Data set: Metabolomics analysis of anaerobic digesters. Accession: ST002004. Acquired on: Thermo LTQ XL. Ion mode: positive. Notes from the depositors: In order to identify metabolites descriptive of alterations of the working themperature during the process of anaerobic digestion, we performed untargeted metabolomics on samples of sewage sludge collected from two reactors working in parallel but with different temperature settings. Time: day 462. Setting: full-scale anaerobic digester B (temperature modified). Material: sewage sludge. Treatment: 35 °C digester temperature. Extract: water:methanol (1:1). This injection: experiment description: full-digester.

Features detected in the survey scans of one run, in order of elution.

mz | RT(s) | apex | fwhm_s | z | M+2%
79.989 | 279 | 3.7e5 | 7 | - | -
96.921 | 279 | 1.1e4 | 13 | - | -
139.050 | 280 | 1.1e5 | 9 | 1 | -
242.080 | 281 | 3.2e4 | 115 | - | -
269.107 | 281 | 1.5e4 | 56 | - | -
60.044 | 282 | 2.8e5 | 22 | - | -
137.043 | 282 | 2.7e4 | 16 | - | -
179.972 | 282 | 1.3e4 | 25 | - | -
165.113 | 282 | 1.1e4 | 19 | - | -
137.058 | 282 | 1.1e4 | 11 | - | -
286.106 | 282 | 9.4e3 | 24 | - | -
137.052 | 284 | 8.1e3 | 12 | - | -
83.060 | 285 | 2.7e4 | 8 | - | -
89.079 | 285 | 8.3e3 | 6 | - | -
131.117 | 286 | 8.9e3 | 29 | - | -
213.054 | 287 | 1.2e4 | 77 | - | -
113.045 | 287 | 8.8e3 | 20 | - | -
64.015 | 288 | 2.5e5 | 9 | - | -
164.110 | 288 | 1.8e5 | 14 | - | -
99.055 | 289 | 1.2e4 | 13 | - | -
89.079 | 289 | 1.2e4 | 30 | - | -
69.044 | 290 | 3.1e5 | 5 | - | -
187.144 | 291 | 1.3e4 | 21 | - | -
286.120 | 292 | 1.2e4 | 35 | - | -
286.123 | 293 | 8.7e3 | 12 | - | -
64.015 | 294 | 3.1e5 | 5 | - | -
99.055 | 295 | 1.2e4 | 44 | - | -
372.347 | 295 | 8.3e3 | 50 | - | -
198.922 | 295 | 8.1e3 | 21 | - | -
59.060 | 300 | 1.7e5 | 5 | - | -
81.987 | 300 | 2.5e4 | 16 | - | -
356.156 | 300 | 9.3e3 | 49 | - | -
350.326 | 300 | 8.9e3 | 70 | - | -
64.015 | 301 | 2.8e5 | 6 | - | -
69.044 | 302 | 3.4e5 | 7 | - | -
165.113 | 302 | 1.0e4 | 8 | - | -
60.044 | 304 | 3.0e5 | 4 | 1 | -
64.015 | 304 | 2.9e5 | 4 | - | -
59.060 | 304 | 1.9e5 | 6 | - | -
161.092 | 304 | 3.5e4 | 26 | - | -
114.091 | 304 | 1.4e4 | 54 | - | -
123.092 | 304 | 1.3e4 | 7 | - | -
496.420 | 304 | 1.0e4 | 7 | - | -
69.044 | 305 | 3.0e5 | 6 | - | -
81.044 | 305 | 8.4e3 | 21 | - | -
537.167 | 306 | 9.7e3 | 25 | - | -
269.093 | 306 | 9.2e3 | 24 | - | -
81.988 | 307 | 2.1e4 | 13 | - | -
286.105 | 307 | 1.3e4 | 8 | - | -
452.394 | 307 | 8.1e3 | 13 | - | -
113.046 | 308 | 1.1e4 | 10 | - | -
270.091 | 309 | 4.9e4 | 62 | - | -
164.056 | 309 | 1.1e4 | 11 | - | -
112.050 | 309 | 8.8e3 | 14 | - | -
64.015 | 311 | 3.7e5 | 6 | - | -
79.989 | 311 | 3.7e5 | 7 | - | -
60.044 | 312 | 3.2e5 | 7 | - | -
307.044 | 312 | 6.9e4 | 65 | 1 | -
100.112 | 312 | 8.3e3 | 17 | - | -
69.044 | 313 | 3.3e5 | 9 | 1 | -
175.107 | 313 | 3.3e4 | 21 | - | -
111.066 | 313 | 2.6e4 | 49 | - | -
286.120 | 313 | 1.4e4 | 10 | - | -
372.037 | 313 | 1.1e4 | 16 | - | -
554.194 | 314 | 1.1e4 | 28 | - | -
537.169 | 315 | 8.0e3 | 20 | - | -
164.110 | 316 | 2.9e5 | 28 | - | -
424.363 | 316 | 8.7e3 | 19 | - | -
126.066 | 317 | 9.4e4 | 41 | - | -
99.055 | 317 | 1.5e4 | 12 | - | -
291.070 | 317 | 1.3e4 | 27 | - | -
288.116 | 317 | 8.2e3 | 11 | - | -
141.065 | 317 | 1.3e4 | 98 | - | -
113.070 | 317 | 1.3e4 | 24 | - | -
286.108 | 318 | 1.1e4 | 8 | - | -
64.015 | 319 | 3.4e5 | 8 | - | -
60.044 | 319 | 3.1e5 | 6 | - | -
59.060 | 319 | 2.1e5 | 13 | 1 | -
171.149 | 319 | 8.1e4 | 126 | - | -
73.039 | 319 | 8.9e3 | 34 | - | -
242.113 | 321 | 5.8e4 | 49 | - | -
284.099 | 321 | 1.7e4 | 52 | - | -
266.088 | 321 | 1.4e4 | 40 | - | -
143.081 | 322 | 1.7e4 | 73 | - | -
251.069 | 322 | 1.4e4 | 54 | - | -
268.096 | 324 | 1.2e4 | 22 | - | -
137.048 | 325 | 1.0e4 | 20 | - | -
59.060 | 326 | 2.6e5 | 9 | - | -
64.015 | 326 | 2.6e5 | 5 | - | -
414.321 | 327 | 2.1e4 | 80 | - | -
267.172 | 329 | 8.6e3 | 12 | - | -
288.117 | 330 | 1.4e4 | 11 | - | -
64.015 | 330 | 3.5e5 | 6 | - | -
60.044 | 330 | 2.9e5 | 6 | - | -
105.042 | 331 | 1.0e4 | 24 | - | -
181.027 | 332 | 1.6e4 | 34 | - | -
113.071 | 332 | 1.5e4 | 44 | - | -
168.068 | 332 | 1.1e4 | 8 | - | -
69.044 | 333 | 3.0e5 | 6 | - | -
199.180 | 333 | 1.5e4 | 29 | - | -
269.080 | 334 | 7.7e4 | 53 | - | -
370.295 | 334 | 3.1e4 | 121 | - | -
73.039 | 334 | 9.3e3 | 17 | - | -
363.165 | 334 | 8.1e3 | 13 | - | -
59.060 | 335 | 2.7e5 | 6 | - | -
380.191 | 336 | 1.8e4 | 12 | - | -
286.123 | 337 | 1.7e4 | 15 | - | -
286.106 | 337 | 1.5e4 | 47 | - | -
60.044 | 338 | 3.3e5 | 16 | - | -
388.254 | 339 | 5.9e4 | 32 | 1 | -
286.120 | 339 | 2.1e4 | 23 | - | -
118.086 | 339 | 1.5e4 | 15 | - | -
168.068 | 339 | 1.1e4 | 7 | - | -
126.066 | 339 | 9.0e3 | 17 | - | -
163.017 | 340 | 2.1e4 | 73 | - | -
286.107 | 340 | 2.0e4 | 11 | - | -
251.077 | 341 | 2.9e4 | 45 | - | -
127.086 | 341 | 1.4e4 | 30 | - | -
391.284 | 341 | 1.3e4 | 38 | - | -
172.133 | 341 | 8.0e3 | 43 | - | -
171.149 | 342 | 6.8e4 | 145 | - | -
205.118 | 342 | 3.5e4 | 26 | 1 | -
258.242 | 343 | 1.1e4 | 16 | - | -
187.107 | 344 | 1.3e4 | 22 | - | -
263.010 | 345 | 1.3e4 | 22 | - | -
409.183 | 345 | 9.8e3 | 22 | - | -
308.170 | 345 | 9.4e3 | 21 | - | -
123.091 | 346 | 1.5e4 | 15 | - | -
279.159 | 346 | 1.4e4 | 26 | - | -
168.123 | 346 | 9.9e3 | 4 | - | -
177.032 | 347 | 8.6e4 | 59 | - | -
268.097 | 347 | 2.5e4 | 6 | - | -
114.091 | 347 | 1.6e4 | 8 | - | -
307.036 | 347 | 1.1e4 | 22 | - | -
371.299 | 347 | 1.0e4 | 10 | - | -
131.081 | 347 | 9.5e3 | 22 | - | -
286.129 | 347 | 9.2e3 | 26 | - | -
286.098 | 347 | 8.9e3 | 22 | - | -
368.029 | 348 | 2.4e4 | 47 | - | -
240.065 | 348 | 9.9e3 | 25 | - | -
166.097 | 348 | 9.6e3 | 33 | - | -
397.294 | 348 | 8.3e3 | 35 | - | -
286.108 | 350 | 2.0e4 | 5 | - | -
69.044 | 351 | 3.5e5 | 6 | - | -
165.113 | 351 | 2.3e4 | 24 | - | -
258.243 | 351 | 1.7e4 | 10 | - | -
65.019 | 351 | 1.2e4 | 33 | - | -
326.067 | 351 | 1.1e4 | 16 | - | -
210.079 | 351 | 8.8e3 | 31 | - | -
386.238 | 352 | 2.1e4 | 43 | - | -
145.097 | 352 | 1.4e4 | 45 | - | -
118.086 | 352 | 2.6e4 | 5 | - | -
112.896 | 352 | 9.8e3 | 15 | - | -
502.373 | 352 | 9.6e3 | 15 | - | -
284.222 | 352 | 8.9e3 | 30 | - | -
286.125 | 352 | 8.4e3 | 7 | - | -
199.188 | 352 | 8.0e3 | 10 | - | -
59.060 | 353 | 3.5e5 | 22 | 1 | -
165.113 | 353 | 2.3e4 | 4 | - | -
105.042 | 354 | 1.9e4 | 46 | - | -
113.071 | 355 | 1.7e4 | 15 | - | -
173.128 | 355 | 8.3e3 | 30 | - | -
146.980 | 356 | 4.0e4 | 38 | - | -
193.143 | 356 | 9.8e3 | 48 | - | -
69.044 | 357 | 3.4e5 | 5 | - | -
60.044 | 357 | 3.1e5 | 4 | - | -
287.117 | 357 | 2.1e5 | 53 | - | -
165.109 | 357 | 2.2e4 | 16 | - | -
129.065 | 357 | 2.0e4 | 64 | - | -
179.972 | 357 | 1.3e4 | 6 | - | -
330.336 | 357 | 1.0e4 | 13 | - | -
83.060 | 358 | 3.4e4 | 58 | - | -
325.073 | 358 | 1.7e4 | 27 | - | -
286.120 | 359 | 3.1e4 | 31 | - | -
60.044 | 360 | 2.9e5 | 6 | - | -
286.106 | 360 | 2.5e4 | 16 | - | -
223.038 | 360 | 8.8e3 | 44 | - | -
286.128 | 361 | 1.1e4 | 16 | - | -
166.072 | 362 | 2.0e4 | 33 | - | -
80.993 | 362 | 1.1e4 | 14 | - | -
200.902 | 362 | 1.1e4 | 55 | - | -
168.068 | 362 | 8.0e3 | 15 | - | -
288.110 | 363 | 1.2e5 | 51 | 1 | -
113.046 | 363 | 1.1e4 | 25 | - | -
274.176 | 363 | 8.3e3 | 20 | - | -
324.070 | 363 | 2.1e5 | 45 | - | -
165.109 | 363 | 2.1e4 | 7 | - | -
319.227 | 363 | 1.2e4 | 22 | - | -
112.896 | 363 | 1.1e4 | 7 | - | -
131.081 | 363 | 9.3e3 | 15 | - | -
389.062 | 363 | 8.4e3 | 28 | - | -
424.363 | 363 | 8.1e3 | 8 | - | -
152.056 | 364 | 3.0e5 | 5 | - | -
206.024 | 364 | 8.2e3 | 36 | - | -
571.219 | 365 | 1.3e4 | 28 | - | -
458.350 | 365 | 1.0e4 | 19 | - | -
288.120 | 365 | 9.7e3 | 19 | - | -
140.081 | 365 | 9.6e3 | 28 | - | -
301.216 | 365 | 8.7e3 | 34 | - | -
80.948 | 365 | 8.4e3 | 10 | - | -
270.083 | 365 | 8.3e3 | 15 | - | -
318.300 | 366 | 2.2e4 | 18 | - | -
104.992 | 366 | 1.3e4 | 21 | - | -
242.081 | 366 | 1.1e4 | 13 | - | -
144.982 | 367 | 1.0e5 | 59 | - | -
165.113 | 367 | 4.3e4 | 15 | - | -
146.093 | 367 | 9.5e3 | 18 | - | -
515.243 | 368 | 1.0e5 | 8 | 1 | -
364.091 | 368 | 1.3e4 | 38 | - | -
214.988 | 368 | 8.9e3 | 21 | - | -
60.044 | 369 | 3.5e5 | 12 | - | -
81.988 | 369 | 4.3e4 | 45 | - | -
146.980 | 369 | 3.9e4 | 13 | - | -
553.209 | 369 | 2.7e4 | 29 | 1 | -
288.117 | 369 | 1.9e4 | 23 | - | -
302.305 | 369 | 1.6e4 | 26 | - | -
147.076 | 369 | 1.2e4 | 22 | - | -
372.347 | 369 | 1.0e4 | 37 | - | -
246.243 | 369 | 8.9e3 | 20 | - | -
269.100 | 369 | 8.1e3 | 21 | - | -
268.096 | 370 | 2.4e4 | 16 | - | -
200.023 | 370 | 9.1e3 | 29 | - | -
165.109 | 371 | 2.7e4 | 6 | - | -
404.249 | 371 | 1.6e4 | 30 | - | -
112.895 | 371 | 1.3e4 | 31 | - | -
99.055 | 371 | 1.3e4 | 52 | - | -
179.972 | 371 | 9.2e3 | 8 | - | -
181.028 | 372 | 2.0e4 | 13 | - | -
325.073 | 372 | 1.4e4 | 10 | - | -
514.207 | 372 | 1.1e4 | 19 | - | -
70.048 | 372 | 8.4e3 | 35 | - | -
269.107 | 374 | 2.8e4 | 10 | - | -
113.047 | 374 | 1.6e4 | 14 | - | -
326.066 | 374 | 1.1e4 | 24 | - | -
432.280 | 375 | 7.1e4 | 43 | - | -
60.044 | 376 | 2.3e5 | 8 | - | -
229.101 | 376 | 8.0e4 | 34 | 1 | -
513.203 | 376 | 5.4e4 | 29 | - | -
315.084 | 376 | 1.8e4 | 12 | - | -
153.053 | 376 | 9.4e3 | 30 | - | -
207.159 | 377 | 1.3e4 | 13 | - | -
325.073 | 378 | 1.3e4 | 18 | - | -
124.087 | 378 | 1.2e4 | 6 | - | -
165.109 | 379 | 4.0e4 | 8 | - | -
414.322 | 379 | 9.5e3 | 17 | - | -
250.080 | 380 | 2.0e4 | 25 | - | -
433.283 | 380 | 1.5e4 | 12 | - | -
96.922 | 380 | 1.1e4 | 18 | - | -
288.117 | 380 | 8.3e3 | 9 | - | -
60.044 | 381 | 2.2e5 | 8 | - | -
495.194 | 381 | 3.5e4 | 33 | - | -
124.086 | 381 | 2.4e4 | 22 | - | -
113.070 | 381 | 2.3e4 | 38 | - | -
394.353 | 381 | 1.2e4 | 24 | - | -
370.331 | 381 | 1.1e4 | 30 | - | -
123.091 | 382 | 3.2e4 | 21 | - | -
112.895 | 382 | 1.9e4 | 18 | - | -
229.095 | 382 | 9.8e3 | 36 | - | -
166.097 | 382 | 8.5e3 | 19 | - | -
158.153 | 382 | 8.5e3 | 17 | - | -
165.109 | 382 | 4.9e4 | 4 | - | -
113.047 | 382 | 1.3e4 | 10 | - | -
112.055 | 382 | 1.1e4 | 13 | - | -
104.992 | 383 | 4.7e4 | 8 | - | -
182.948 | 383 | 2.9e4 | 27 | - | -
96.921 | 383 | 2.1e4 | 7 | - | -
120.966 | 383 | 2.1e4 | 6 | - | -
166.974 | 383 | 1.9e4 | 24 | - | -
198.923 | 383 | 1.7e4 | 4 | - | -
83.060 | 383 | 1.5e4 | 6 | - | -
453.209 | 383 | 1.1e4 | 17 | - | -
142.017 | 383 | 8.0e3 | 6 | - | -
266.053 | 384 | 7.8e4 | 28 | - | -
112.047 | 384 | 1.9e4 | 7 | - | -
339.141 | 385 | 2.1e5 | 19 | 1 | -
325.069 | 385 | 9.7e3 | 9 | - | -
81.988 | 386 | 1.7e4 | 8 | - | -
120.966 | 386 | 1.6e4 | 27 | - | -
228.093 | 386 | 1.5e4 | 11 | - | -
225.134 | 386 | 8.2e3 | 12 | - | -
430.264 | 387 | 1.3e4 | 26 | - | -
364.306 | 387 | 1.1e4 | 14 | - | -
60.044 | 388 | 2.4e5 | 5 | - | -
165.109 | 388 | 4.6e4 | 8 | 1 | -
113.071 | 388 | 1.5e4 | 19 | - | -
286.150 | 389 | 6.0e4 | 24 | 1 | -
254.175 | 389 | 4.2e4 | 12 | 1 | -
82.052 | 389 | 8.2e3 | 8 | - | -
136.940 | 390 | 1.3e4 | 37 | - | -
164.116 | 390 | 8.3e3 | 9 | - | -
268.098 | 391 | 1.8e4 | 6 | - | -
448.275 | 391 | 1.6e4 | 24 | - | -
455.200 | 391 | 1.4e4 | 13 | - | -
113.047 | 391 | 1.0e4 | 18 | - | -
455.172 | 391 | 1.0e4 | 13 | - | -
469.204 | 392 | 2.3e4 | 13 | - | -
496.197 | 392 | 8.8e3 | 28 | - | -
319.226 | 392 | 8.6e3 | 8 | - | -
522.596 | 393 | 1.8e4 | 14 | 1 | -
104.992 | 394 | 2.0e4 | 17 | - | -
550.627 | 394 | 1.0e4 | 13 | - | -
494.565 | 395 | 9.4e3 | 6 | - | -
131.162 | 395 | 8.2e3 | 33 | - | -
60.044 | 396 | 2.5e5 | 7 | - | -
379.147 | 396 | 3.9e4 | 28 | - | -
269.107 | 396 | 3.3e4 | 18 | - | -
146.094 | 396 | 9.5e3 | 20 | - | -
341.157 | 397 | 2.4e4 | 18 | - | -
453.326 | 398 | 1.2e4 | 15 | - | -
288.117 | 398 | 8.8e3 | 21 | - | -
114.066 | 400 | 1.4e4 | 14 | - | -
306.264 | 400 | 1.3e4 | 8 | - | -
112.896 | 400 | 1.3e4 | 14 | - | -
79.989 | 401 | 1.9e5 | 26 | - | -
360.222 | 401 | 3.0e4 | 23 | - | -
124.087 | 401 | 1.6e4 | 5 | - | -
471.182 | 401 | 1.0e5 | 21 | - | -
190.012 | 401 | 3.3e4 | 13 | - | -
164.105 | 401 | 2.2e4 | 5 | - | -
325.073 | 401 | 1.2e4 | 24 | - | -
126.066 | 401 | 1.1e4 | 40 | - | -
395.142 | 401 | 1.1e4 | 16 | - | -
59.061 | 401 | 8.5e3 | 7 | - | -
491.298 | 402 | 2.7e5 | 12 | 1 | 8
511.395 | 402 | 9.0e4 | 15 | 1 | -
363.141 | 402 | 1.4e4 | 20 | - | -
60.044 | 403 | 3.1e5 | 5 | - | -
306.060 | 403 | 1.1e5 | 31 | 1 | -
476.305 | 403 | 8.5e4 | 21 | 1 | -
290.086 | 403 | 2.7e4 | 14 | - | -
511.188 | 403 | 1.9e4 | 11 | - | -
326.156 | 403 | 1.8e4 | 14 | - | -
475.304 | 403 | 1.4e4 | 5 | - | -
459.351 | 403 | 9.5e3 | 8 | - | -
357.151 | 403 | 9.2e3 | 7 | - | -
135.024 | 403 | 8.7e3 | 16 | - | -
342.212 | 404 | 4.8e4 | 29 | 1 | -
497.235 | 404 | 2.4e4 | 13 | - | -
526.431 | 404 | 1.3e4 | 6 | - | -
146.094 | 404 | 1.2e4 | 32 | - | -
365.178 | 404 | 1.1e4 | 21 | - | -
368.028 | 404 | 8.4e3 | 9 | - | -
472.186 | 405 | 1.8e4 | 14 | - | -
286.106 | 405 | 1.2e4 | 22 | - | -
326.378 | 406 | 4.1e4 | 9 | 1 | -
111.066 | 406 | 2.4e4 | 19 | - | -
114.066 | 406 | 1.5e4 | 9 | - | -
104.992 | 406 | 9.3e3 | 14 | - | -
339.141 | 407 | 1.5e4 | 6 | - | -
668.619 | 407 | 1.5e4 | 13 | - | -
381.152 | 407 | 1.3e4 | 21 | - | -
640.588 | 407 | 8.9e3 | 6 | - | -
129.065 | 407 | 8.0e3 | 8 | - | -
406.202 | 408 | 1.8e5 | 22 | - | -
230.247 | 408 | 4.6e4 | 9 | - | -
274.238 | 408 | 1.6e4 | 21 | - | -
355.136 | 408 | 1.4e4 | 15 | - | -
455.350 | 408 | 9.8e3 | 11 | - | -
212.087 | 408 | 8.7e3 | 10 | - | -
244.092 | 409 | 3.0e5 | 16 | 1 | -
101.071 | 409 | 1.9e5 | 5 | - | -
487.177 | 409 | 3.5e4 | 12 | 1 | -
474.290 | 409 | 1.7e4 | 27 | - | -
529.199 | 409 | 1.2e4 | 16 | - | -
346.331 | 410 | 8.1e3 | 11 | - | -
407.205 | 410 | 4.5e4 | 22 | - | -
282.048 | 410 | 2.2e4 | 17 | - | -
223.074 | 410 | 1.2e4 | 26 | - | -
82.052 | 410 | 8.2e3 | 12 | - | -
101.071 | 411 | 2.4e5 | 5 | - | -
334.295 | 411 | 1.8e4 | 16 | - | -
275.271 | 411 | 1.3e4 | 7 | - | -
302.146 | 411 | 9.7e3 | 15 | - | -
276.280 | 412 | 4.2e4 | 5 | - | -
274.258 | 412 | 2.1e4 | 10 | - | -
356.388 | 412 | 8.7e3 | 11 | - | -
274.287 | 413 | 2.4e4 | 15 | - | -
332.331 | 413 | 1.2e4 | 10 | - | -
290.273 | 414 | 2.0e4 | 5 | - | -
83.060 | 414 | 1.8e4 | 28 | - | -
60.044 | 415 | 2.6e5 | 4 | - | -
304.300 | 415 | 3.1e4 | 12 | - | -
432.282 | 415 | 8.0e3 | 10 | - | -
300.289 | 416 | 1.5e5 | 7 | 1 | -
274.279 | 416 | 6.6e4 | 17 | - | -
274.251 | 416 | 1.5e4 | 7 | - | -
274.296 | 416 | 1.1e4 | 7 | - | -
359.346 | 416 | 1.1e4 | 5 | - | -
452.358 | 416 | 1.1e4 | 7 | - | -
96.922 | 416 | 9.3e3 | 8 | - | -
216.159 | 416 | 8.8e3 | 10 | - | -
105.042 | 416 | 8.2e3 | 25 | - | -
274.263 | 417 | 3.0e4 | 8 | - | -
358.343 | 417 | 2.5e4 | 11 | - | -
212.118 | 417 | 1.0e4 | 23 | - | -
111.066 | 418 | 3.0e4 | 17 | - | -
286.274 | 418 | 2.9e4 | 15 | - | -
262.237 | 419 | 2.2e4 | 6 | - | -
585.927 | 419 | 1.2e4 | 5 | - | -
287.277 | 419 | 1.0e4 | 14 | - | -
